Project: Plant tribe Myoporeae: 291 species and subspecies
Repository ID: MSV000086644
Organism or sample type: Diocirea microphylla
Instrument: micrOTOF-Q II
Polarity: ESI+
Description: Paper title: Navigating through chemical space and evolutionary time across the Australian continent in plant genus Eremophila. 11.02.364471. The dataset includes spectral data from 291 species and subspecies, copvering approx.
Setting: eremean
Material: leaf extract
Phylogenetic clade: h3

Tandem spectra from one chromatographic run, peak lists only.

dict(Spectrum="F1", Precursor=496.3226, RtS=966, mz_values=[479.3223, 478.3292, 385.1981, 186.0914, 185.0745, 184.0733, 105.1103, 104.1064, 86.0941], intensity_values=[49, 88, 46, 41, 76, 999, 122, 728, 67])

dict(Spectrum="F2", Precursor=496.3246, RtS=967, mz_values=[479.3769, 478.3287, 419.2719, 313.2810, 279.9229, 258.1060, 185.0751, 184.0749, 148.1192, 125.0022, 104.1069, 86.0940], intensity_values=[46, 59, 41, 50, 48, 68, 64, 999, 44, 49, 906, 53])

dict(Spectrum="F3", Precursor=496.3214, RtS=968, mz_values=[479.3363, 478.3423, 313.2527, 258.1155, 185.0790, 184.0732, 104.1083], intensity_values=[48, 62, 45, 62, 58, 999, 507])

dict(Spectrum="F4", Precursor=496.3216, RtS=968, mz_values=[478.3024, 185.0814, 184.0731, 104.1071, 86.0993], intensity_values=[58, 51, 999, 684, 41])

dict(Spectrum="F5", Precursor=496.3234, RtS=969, mz_values=[478.3913, 478.3256, 313.2721, 185.0762, 184.0732, 105.1094, 104.1077, 86.0984], intensity_values=[44, 51, 43, 54, 999, 101, 812, 43])

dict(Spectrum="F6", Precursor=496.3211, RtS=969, mz_values=[478.3315, 258.1096, 185.0728, 184.0732, 105.1101, 104.1077], intensity_values=[58, 51, 58, 999, 70, 592])

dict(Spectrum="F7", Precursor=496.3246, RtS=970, mz_values=[478.3210, 185.0809, 184.0741, 125.0045, 105.1162, 104.1069], intensity_values=[74, 55, 999, 52, 56, 779])

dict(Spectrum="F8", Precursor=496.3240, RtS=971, mz_values=[478.3213, 313.2810, 258.1031, 185.0801, 184.0753, 124.9974, 105.1109, 104.1077], intensity_values=[65, 62, 43, 46, 999, 41, 47, 893])

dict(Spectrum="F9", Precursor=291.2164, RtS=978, mz_values=[215.1803, 173.1314, 161.1317, 159.1194, 149.1325, 147.1169, 145.1013, 135.1186, 133.1004, 131.0849, 121.1012, 119.0859, 109.1009, 107.0862, 105.0705, 95.0848, 91.0532, 81.0693], intensity_values=[545, 389, 398, 598, 426, 901, 490, 558, 586, 284, 326, 350, 480, 686, 999, 939, 556, 736])

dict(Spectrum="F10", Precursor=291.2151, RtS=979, mz_values=[215.1776, 173.1300, 161.1347, 159.1196, 147.1187, 145.1011, 135.1169, 133.1003, 121.1011, 119.0870, 113.0950, 109.1014, 107.0865, 105.0703, 95.0864, 93.0686, 91.0538, 81.0708], intensity_values=[392, 327, 362, 488, 999, 448, 379, 435, 480, 675, 396, 346, 487, 818, 534, 627, 521, 845])

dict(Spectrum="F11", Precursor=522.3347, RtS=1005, mz_values=[504.3503, 271.1908, 189.1688, 184.0752, 125.0022, 105.1191, 104.1076], intensity_values=[88, 51, 50, 999, 69, 82, 795])

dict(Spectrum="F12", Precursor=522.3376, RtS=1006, mz_values=[504.3429, 221.1244, 184.0726, 181.1079, 163.1503, 105.1054, 104.1062], intensity_values=[90, 57, 999, 60, 43, 45, 564])

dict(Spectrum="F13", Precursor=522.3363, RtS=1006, mz_values=[504.3667, 339.2992, 184.0744, 105.1081, 104.1075], intensity_values=[64, 44, 999, 70, 610])

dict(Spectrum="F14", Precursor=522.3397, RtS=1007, mz_values=[505.3657, 504.3500, 301.2505, 285.2454, 258.1049, 187.1569, 184.0734, 104.1067, 86.0900, 60.0808], intensity_values=[57, 84, 40, 40, 80, 54, 999, 492, 45, 41])

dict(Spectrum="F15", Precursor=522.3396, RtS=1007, mz_values=[505.3757, 258.1102, 217.1546, 185.0762, 184.0733, 145.0934, 104.1064, 86.1039], intensity_values=[57, 57, 42, 73, 999, 50, 821, 61])

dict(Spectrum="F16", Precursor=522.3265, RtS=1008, mz_values=[504.3506, 185.0778, 184.0732, 105.1093, 104.1079, 86.0960], intensity_values=[79, 125, 999, 62, 591, 58])

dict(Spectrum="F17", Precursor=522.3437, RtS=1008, mz_values=[505.3706, 504.3329, 258.1106, 217.1588, 185.0804, 184.0743, 125.0021, 106.1115, 104.1065, 86.0952], intensity_values=[58, 194, 41, 49, 63, 999, 56, 58, 776, 54])

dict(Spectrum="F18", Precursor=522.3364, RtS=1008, mz_values=[504.3388, 339.2856, 305.1187, 201.1889, 185.0705, 184.0724, 105.1331, 104.1076, 86.0938], intensity_values=[54, 53, 40, 40, 75, 999, 58, 685, 85])

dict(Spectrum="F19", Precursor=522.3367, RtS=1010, mz_values=[504.3533, 285.2162, 213.1607, 185.0759, 184.0741, 159.1150, 105.1107, 104.1070, 86.0948], intensity_values=[44, 48, 44, 94, 999, 57, 91, 776, 47])

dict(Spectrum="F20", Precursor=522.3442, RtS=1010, mz_values=[505.4067, 504.3463, 449.3722, 339.2783, 258.1342, 203.1819, 185.0745, 184.0733, 151.1267, 105.1086, 104.1069, 86.0969], intensity_values=[43, 67, 43, 56, 48, 42, 105, 999, 40, 44, 611, 53])

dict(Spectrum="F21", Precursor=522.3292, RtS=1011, mz_values=[504.3474, 258.0929, 185.0807, 184.0751, 145.0825, 104.1076], intensity_values=[47, 62, 81, 999, 48, 731])

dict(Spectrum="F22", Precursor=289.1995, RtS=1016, mz_values=[215.1765, 159.1145, 149.1307, 145.1007, 136.1194, 135.1182, 133.1037, 121.1061, 119.0813, 109.1042, 107.0867, 97.0656, 95.0875, 93.0726, 91.0535, 81.0688, 79.0556, 67.0537], intensity_values=[160, 100, 273, 86, 101, 444, 111, 152, 185, 182, 999, 130, 348, 306, 111, 308, 199, 201])

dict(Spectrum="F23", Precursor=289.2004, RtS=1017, mz_values=[215.1775, 149.1368, 147.1139, 145.0973, 136.1204, 135.1162, 133.1039, 121.1010, 119.0848, 109.1015, 108.0903, 107.0858, 105.0684, 95.0860, 93.0706, 91.0548, 81.0694, 79.0532], intensity_values=[234, 162, 141, 152, 121, 626, 262, 285, 96, 194, 158, 999, 242, 229, 557, 168, 379, 448])

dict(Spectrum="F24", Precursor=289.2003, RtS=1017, mz_values=[215.1829, 159.1178, 149.1333, 147.1185, 135.1190, 133.0986, 131.0872, 121.1009, 109.1004, 108.0911, 107.0868, 105.0696, 95.0853, 93.0708, 91.0543, 81.0706, 79.0542, 67.0541], intensity_values=[120, 113, 270, 91, 692, 111, 71, 180, 132, 101, 999, 173, 352, 257, 155, 495, 298, 84])

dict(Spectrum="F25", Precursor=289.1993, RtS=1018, mz_values=[271.1992, 215.1785, 161.1297, 149.1348, 147.1149, 135.1155, 133.1023, 121.1033, 119.0842, 109.1026, 108.0856, 107.0861, 105.0722, 95.0851, 93.0697, 81.0702, 79.0541, 67.0543], intensity_values=[92, 195, 118, 263, 145, 555, 100, 249, 169, 102, 107, 999, 93, 376, 326, 542, 399, 143])

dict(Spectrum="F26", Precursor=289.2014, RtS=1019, mz_values=[243.2105, 215.1783, 161.1304, 149.1357, 147.1151, 145.1066, 135.1177, 133.0994, 121.1039, 119.0871, 109.1012, 108.0899, 107.0861, 105.0699, 95.0881, 93.0698, 81.0701, 79.0538], intensity_values=[97, 146, 75, 183, 120, 76, 566, 149, 150, 81, 101, 100, 999, 102, 210, 352, 364, 263])

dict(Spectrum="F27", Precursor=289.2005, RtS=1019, mz_values=[215.1835, 177.1680, 173.1313, 161.1315, 149.1320, 147.1160, 135.1182, 133.1017, 121.1017, 109.1025, 108.0895, 107.0860, 105.0675, 95.0863, 93.0718, 81.0702, 79.0528, 67.0532], intensity_values=[141, 136, 138, 116, 164, 157, 651, 149, 222, 108, 154, 999, 188, 352, 150, 653, 470, 122])

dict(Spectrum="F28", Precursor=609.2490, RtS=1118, mz_values=[435.2711, 329.1762, 227.1664, 195.1265, 105.0654], intensity_values=[699, 999, 842, 713, 713])

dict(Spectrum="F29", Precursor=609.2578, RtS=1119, mz_values=[591.5586, 566.3110, 538.4272, 453.6884, 273.3004, 259.1747, 227.1754, 153.0018, 119.0815], intensity_values=[624, 837, 699, 674, 737, 999, 624, 637, 674])

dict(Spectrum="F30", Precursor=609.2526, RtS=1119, mz_values=[591.2966, 371.2243, 297.2084, 255.1796, 239.1789], intensity_values=[892, 874, 892, 999, 927])

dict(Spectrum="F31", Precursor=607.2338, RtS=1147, mz_values=[580.2407, 579.2912, 579.2379, 563.2487, 548.2346, 547.3112, 547.2610, 215.1769, 183.1022, 173.1006, 147.1274, 86.0706], intensity_values=[620, 827, 631, 586, 655, 999, 793, 563, 586, 563, 597, 677])

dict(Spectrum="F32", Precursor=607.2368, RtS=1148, mz_values=[586.3694, 579.2633, 553.4082, 548.2926, 547.2357, 303.2155, 271.2100, 267.2219, 241.1807, 189.1674, 177.1243, 159.1173, 131.0952], intensity_values=[485, 476, 495, 609, 999, 466, 466, 666, 590, 514, 466, 523, 542])

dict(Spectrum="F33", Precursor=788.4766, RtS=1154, mz_values=[411.6544, 394.2378, 393.2236, 375.2112, 353.2777, 334.2065, 333.2042, 320.1936, 319.1985, 315.1964, 288.2069, 287.2006, 269.2008, 241.1977, 214.1655, 213.1675, 184.0849, 149.0976], intensity_values=[58, 197, 543, 273, 53, 72, 342, 47, 124, 182, 189, 999, 118, 42, 76, 58, 45, 56])

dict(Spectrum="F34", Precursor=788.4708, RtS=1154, mz_values=[394.2379, 393.2272, 376.2243, 375.2220, 334.2103, 333.1998, 320.1941, 319.2825, 319.1935, 315.1863, 301.2050, 289.2001, 288.2023, 287.1989, 270.1806, 269.1840, 241.2039, 213.1840], intensity_values=[148, 503, 61, 118, 52, 260, 61, 52, 119, 103, 93, 57, 171, 999, 52, 145, 60, 72])

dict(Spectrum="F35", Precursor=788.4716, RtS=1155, mz_values=[394.2267, 393.2262, 375.2172, 336.2587, 333.2066, 320.2107, 319.2192, 315.2511, 315.1929, 288.2043, 287.2010, 269.1942, 251.1736, 241.1983, 213.1712], intensity_values=[145, 563, 158, 53, 261, 41, 165, 58, 83, 209, 999, 149, 50, 51, 98])

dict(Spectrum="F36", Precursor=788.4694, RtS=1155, mz_values=[395.2469, 394.2298, 393.2261, 375.2253, 334.2092, 333.2077, 319.2236, 319.1876, 315.1963, 288.2023, 287.2832, 287.2028, 270.1948, 269.1903, 251.1716, 214.1641, 213.1638, 147.1164], intensity_values=[51, 116, 621, 246, 127, 217, 145, 171, 173, 202, 51, 999, 45, 74, 51, 44, 153, 43])

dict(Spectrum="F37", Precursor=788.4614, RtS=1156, mz_values=[395.2233, 394.2402, 393.2281, 375.2097, 334.2095, 333.2036, 320.2184, 319.2162, 315.1995, 301.2257, 288.2032, 287.2004, 269.1903, 241.1927, 214.1584, 213.1660], intensity_values=[73, 149, 394, 214, 66, 273, 40, 103, 90, 52, 160, 999, 121, 81, 42, 68])

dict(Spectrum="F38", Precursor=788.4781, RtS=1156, mz_values=[394.2378, 393.2237, 375.2201, 351.2159, 333.2075, 320.2065, 319.1899, 315.1914, 289.1990, 288.2072, 287.1989, 269.1856, 213.1660, 211.1571], intensity_values=[190, 685, 146, 43, 221, 47, 209, 155, 50, 169, 999, 110, 163, 60])

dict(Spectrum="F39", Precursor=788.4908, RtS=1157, mz_values=[394.2287, 393.2291, 376.2144, 375.2176, 334.3068, 334.2119, 333.1997, 319.1895, 316.2027, 315.1995, 301.2180, 289.2062, 288.2082, 287.2006, 269.1865, 251.1768, 241.1850, 213.1604], intensity_values=[185, 616, 52, 185, 49, 139, 252, 256, 44, 113, 55, 62, 264, 999, 74, 92, 126, 113])

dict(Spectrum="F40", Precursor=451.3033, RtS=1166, mz_values=[434.3061, 433.3042, 423.3207, 422.3062, 421.3108, 415.2904, 404.3532, 404.2960, 403.2992, 402.2867, 376.3099, 324.2025, 323.2037, 293.1888, 267.2564, 267.2103, 243.1744, 109.0984], intensity_values=[164, 214, 99, 314, 999, 74, 61, 132, 420, 62, 59, 115, 544, 201, 64, 150, 277, 62])

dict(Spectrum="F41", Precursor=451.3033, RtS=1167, mz_values=[434.3094, 433.3083, 422.3136, 421.3058, 415.2985, 404.2950, 403.2943, 375.3039, 324.2013, 323.2013, 307.1913, 294.2117, 293.1897, 267.2104, 243.1792, 189.1321, 137.0926, 109.1031], intensity_values=[113, 306, 262, 999, 95, 101, 316, 51, 145, 394, 44, 68, 247, 149, 203, 44, 74, 67])

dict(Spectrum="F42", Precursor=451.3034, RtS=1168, mz_values=[434.3076, 433.3091, 422.3173, 421.3089, 415.3080, 405.3205, 404.3026, 403.2994, 375.3144, 324.2050, 323.2025, 294.1866, 293.1870, 267.2127, 244.1809, 243.1739, 133.0654, 109.0982], intensity_values=[103, 296, 356, 999, 82, 80, 131, 472, 69, 167, 453, 85, 274, 133, 115, 254, 105, 111])

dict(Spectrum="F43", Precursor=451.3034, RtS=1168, mz_values=[434.3087, 433.3097, 423.3198, 422.3089, 421.3091, 415.2996, 405.3116, 404.2995, 403.2964, 324.2035, 323.1967, 294.1957, 293.1890, 267.2120, 244.1736, 243.1735, 137.0977, 109.1001], intensity_values=[85, 293, 48, 279, 999, 52, 63, 139, 475, 124, 597, 62, 230, 123, 67, 190, 62, 119])

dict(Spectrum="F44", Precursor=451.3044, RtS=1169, mz_values=[434.3090, 433.3139, 422.3116, 421.3100, 415.2964, 404.3000, 403.2992, 385.2874, 324.2043, 323.2000, 307.2025, 305.1783, 294.1898, 293.1943, 267.2121, 243.1728, 189.1244, 109.1010], intensity_values=[100, 296, 314, 999, 100, 150, 451, 49, 108, 504, 49, 76, 51, 246, 187, 220, 61, 125])

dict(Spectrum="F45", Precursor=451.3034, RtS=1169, mz_values=[434.3245, 433.3050, 423.3049, 422.3145, 421.3070, 415.2961, 404.3086, 403.2974, 324.2039, 323.2006, 295.2112, 294.1966, 293.1888, 268.2161, 267.2096, 243.1744, 137.0952, 109.1000], intensity_values=[90, 240, 82, 237, 999, 60, 136, 292, 133, 502, 54, 80, 270, 46, 202, 230, 47, 87])

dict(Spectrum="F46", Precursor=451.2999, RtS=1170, mz_values=[434.3127, 433.3019, 422.3164, 421.3106, 415.2997, 405.3244, 404.3017, 403.2993, 385.2901, 375.3040, 324.2021, 323.1989, 293.1891, 267.2153, 243.1726, 137.0937, 133.0652, 109.1033], intensity_values=[109, 278, 235, 999, 89, 90, 154, 456, 60, 57, 123, 661, 220, 149, 283, 101, 49, 125])

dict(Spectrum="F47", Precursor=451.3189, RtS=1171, mz_values=[433.3118, 423.3225, 422.3768, 422.3105, 421.3116, 415.3050, 404.3000, 403.2978, 385.2848, 375.3123, 324.2003, 323.1977, 293.1843, 267.2126, 244.1725, 243.1723, 137.1003, 109.1017], intensity_values=[306, 70, 117, 314, 999, 145, 122, 314, 67, 73, 182, 597, 256, 189, 70, 237, 60, 164])

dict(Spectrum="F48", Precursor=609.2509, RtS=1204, mz_values=[607.2442, 591.2563, 505.4181, 269.1825], intensity_values=[605, 999, 471, 576])

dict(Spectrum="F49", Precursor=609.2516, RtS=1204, mz_values=[607.2082, 594.3536, 592.2678, 591.2645, 559.2440, 467.3335, 421.3260], intensity_values=[623, 527, 612, 999, 709, 688, 537])

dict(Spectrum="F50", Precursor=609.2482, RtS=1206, mz_values=[592.2553, 146.0997, 135.1313], intensity_values=[793, 749, 999])

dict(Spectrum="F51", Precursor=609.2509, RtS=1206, mz_values=[592.2426, 591.2438, 345.2937, 327.2224, 157.0989, 121.1381, 97.1000, 95.0928], intensity_values=[355, 999, 405, 420, 362, 376, 442, 420])

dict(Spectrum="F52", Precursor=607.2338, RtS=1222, mz_values=[587.4725, 285.2122, 284.2860, 254.2128, 187.1491], intensity_values=[999, 699, 813, 757, 956])

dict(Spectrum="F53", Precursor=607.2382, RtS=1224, mz_values=[555.3874, 548.2497, 547.2225, 481.5022, 315.3901, 309.2680, 251.1802, 174.1556], intensity_values=[592, 999, 755, 581, 592, 581, 616, 569])

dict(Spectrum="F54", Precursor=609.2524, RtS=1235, mz_values=[592.2964, 591.2715, 559.3386, 559.2594, 399.3004, 215.1861, 123.1216], intensity_values=[299, 999, 262, 438, 299, 305, 320])

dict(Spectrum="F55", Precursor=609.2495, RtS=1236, mz_values=[592.2756, 591.2638, 531.2142, 468.2485, 329.1753, 283.1926, 159.1245], intensity_values=[536, 999, 175, 182, 210, 186, 179])

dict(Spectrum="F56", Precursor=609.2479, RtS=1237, mz_values=[592.2537, 591.2536, 577.2286, 573.4152, 560.2144, 559.2286, 539.2952, 531.2318, 459.2095, 455.0312, 433.3334, 315.0757, 292.2137, 271.2890], intensity_values=[518, 999, 115, 108, 104, 113, 88, 200, 87, 94, 118, 92, 101, 113])

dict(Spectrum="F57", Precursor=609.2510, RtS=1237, mz_values=[593.2623, 592.2682, 591.2632, 577.2123, 559.2326, 549.3065, 531.2423, 518.2489, 487.1622, 485.2431, 335.1967, 253.2612], intensity_values=[137, 297, 999, 221, 163, 137, 128, 135, 95, 98, 109, 115])

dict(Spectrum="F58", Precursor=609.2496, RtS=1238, mz_values=[607.2449, 593.2529, 592.2678, 591.2637, 577.2651, 560.2096, 559.2886, 559.2244, 550.2518, 532.2606, 531.2878, 531.2266, 459.1974, 413.4321, 252.9518, 213.1670], intensity_values=[47, 103, 250, 999, 73, 45, 94, 149, 55, 43, 68, 127, 41, 56, 52, 41])

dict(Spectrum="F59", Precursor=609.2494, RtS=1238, mz_values=[593.2621, 592.2695, 591.5438, 591.4562, 591.3598, 591.2584, 577.3015, 577.2434, 560.2293, 559.2310, 550.3494, 550.2596, 549.3773, 549.2741, 532.2418, 531.2253, 261.1799], intensity_values=[82, 343, 54, 45, 200, 999, 55, 42, 55, 145, 58, 57, 60, 48, 54, 109, 48])

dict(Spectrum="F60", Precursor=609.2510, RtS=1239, mz_values=[593.2487, 592.2693, 591.2587, 560.2254, 559.2507, 550.2486, 531.2222, 421.2358, 255.1261], intensity_values=[51, 396, 999, 58, 109, 52, 143, 57, 45])
